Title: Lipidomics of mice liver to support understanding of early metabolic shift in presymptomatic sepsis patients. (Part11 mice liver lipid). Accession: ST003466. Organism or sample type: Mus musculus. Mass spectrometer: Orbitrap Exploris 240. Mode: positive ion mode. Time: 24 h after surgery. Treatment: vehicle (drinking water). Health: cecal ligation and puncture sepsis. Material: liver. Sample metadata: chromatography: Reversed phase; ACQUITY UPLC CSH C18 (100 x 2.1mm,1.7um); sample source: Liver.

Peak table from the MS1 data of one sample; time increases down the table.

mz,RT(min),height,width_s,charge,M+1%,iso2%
835.622,15.17,4.5e5,9,1,61,-
820.650,15.17,3.7e5,9,1,33,-
1423.964,15.17,2.8e5,5,1,76,-
818.722,15.17,2.7e5,5,1,61,-
914.724,15.17,2.7e5,6,1,75,-
767.616,15.17,2.3e5,4,1,59,-
783.589,15.17,2.1e5,5,1,63,-
1440.991,15.18,1.8e6,5,1,88,39
885.637,15.18,4.1e5,8,1,67,-
793.632,15.18,3.6e5,10,1,56,-
809.605,15.18,2.5e5,11,-,-,-
990.761,15.18,2.3e5,5,2,96,-
788.677,15.20,1.2e6,11,1,59,26
757.648,15.20,5.7e5,5,-,-,-
844.738,15.20,5.3e5,4,1,54,-
869.663,15.20,4.6e5,8,1,59,-
830.724,15.20,3.7e5,4,1,47,29
1038.356,15.20,2.1e5,3,1,94,102
804.708,15.20,1.7e5,5,1,72,-
1449.980,15.21,1.8e6,4,1,94,46
864.707,15.21,1.4e6,5,1,61,-
890.723,15.21,1.1e6,11,1,65,-
870.754,15.21,7.7e5,6,1,63,25
920.770,15.21,6.4e5,4,1,52,-
856.739,15.21,6.2e5,5,1,59,23
1493.936,15.21,6.1e5,4,1,85,42
599.504,15.21,4.5e5,3,1,44,-
906.754,15.21,4.5e5,4,1,60,-
946.785,15.21,4.0e5,11,1,72,-
1292.383,15.21,3.8e5,3,-,-,-
932.770,15.21,3.5e5,9,1,71,-
936.822,15.21,3.3e5,6,1,75,-
992.883,15.21,2.5e5,4,1,73,-
880.739,15.21,1.9e5,5,1,51,-
776.573,15.21,1.7e5,3,-,-,-
814.692,15.22,1.8e6,7,1,59,29
819.647,15.22,6.9e5,8,-,-,-
842.719,15.22,6.7e5,5,1,59,-
1293.386,15.22,5.3e5,3,1,110,80
838.692,15.22,3.5e5,19,1,56,-
675.590,15.22,3.2e5,4,1,47,-
670.634,15.22,2.8e5,4,1,50,-
1487.930,15.22,2.6e5,4,1,86,77
964.852,15.22,2.2e5,5,1,59,-
691.563,15.22,1.9e5,3,-,-,-
843.245,15.25,4.9e5,4,1,41,-
841.246,15.25,3.4e5,4,2,118,-
966.755,15.27,1.1e6,4,1,71,-
971.710,15.27,7.0e5,4,1,67,-
1466.492,15.27,6.1e5,3,1,129,-
987.683,15.27,5.8e5,5,1,76,-
882.754,15.27,5.4e5,7,1,61,-
994.786,15.27,2.7e5,4,1,62,-
1022.817,15.27,2.5e5,5,1,78,-
845.663,15.28,1.2e6,5,1,55,21
861.637,15.28,1.0e6,6,1,49,-
868.735,15.28,7.2e5,10,1,50,-
1493.022,15.28,5.5e5,5,1,78,-
1008.800,15.28,3.3e5,4,1,60,-
1439.457,15.28,2.0e5,3,1,76,67
1451.457,15.28,1.8e5,3,1,142,-
896.769,15.30,8.3e5,9,1,61,-
1156.401,15.30,3.8e5,4,1,104,-
871.678,15.31,1.1e6,13,1,60,-
888.656,15.31,5.9e5,13,-,-,-
895.679,15.31,4.9e5,12,1,63,-
911.653,15.31,4.8e5,12,1,63,-
768.708,15.31,1.7e5,17,-,-,-
958.787,15.32,6.1e5,5,1,62,-
923.789,15.32,4.8e5,13,-,-,-
945.770,15.32,3.7e5,9,-,-,-
712.645,15.32,2.9e5,14,1,56,-
717.601,15.32,1.9e5,5,1,52,-
921.695,15.33,1.5e6,5,1,69,21
937.668,15.33,1.5e6,5,1,69,31
972.802,15.33,9.7e5,5,1,67,25
1027.786,15.34,1.7e5,3,2,118,-
948.714,15.37,1.0e6,7,-,-,-
964.687,15.37,8.7e5,7,1,50,-
998.817,15.37,8.4e5,7,1,69,31
764.676,15.39,7.6e5,5,1,59,18
1048.834,15.39,5.4e5,3,1,73,29
820.738,15.39,4.2e5,5,1,61,-
769.632,15.39,3.9e5,5,1,51,-
785.607,15.39,2.4e5,4,1,54,-
806.722,15.39,1.9e5,4,1,65,-
992.771,15.41,2.1e6,4,1,80,29
947.710,15.41,1.6e6,7,-,-,-
963.684,15.41,1.4e6,7,-,-,-
1013.699,15.41,1.3e6,4,1,68,37
997.726,15.41,1.2e6,4,1,72,31
1020.802,15.41,5.4e5,4,1,73,-
1034.818,15.41,5.2e5,4,1,69,26
949.718,15.41,3.6e5,6,-,-,-
1447.960,15.41,1.8e5,5,1,96,52
878.255,15.42,8.5e5,3,2,161,-
795.647,15.42,7.0e5,9,1,54,17
984.801,15.42,6.3e5,7,1,75,-
1443.007,15.42,6.1e5,6,1,86,42
1129.316,15.42,4.7e5,3,1,99,82
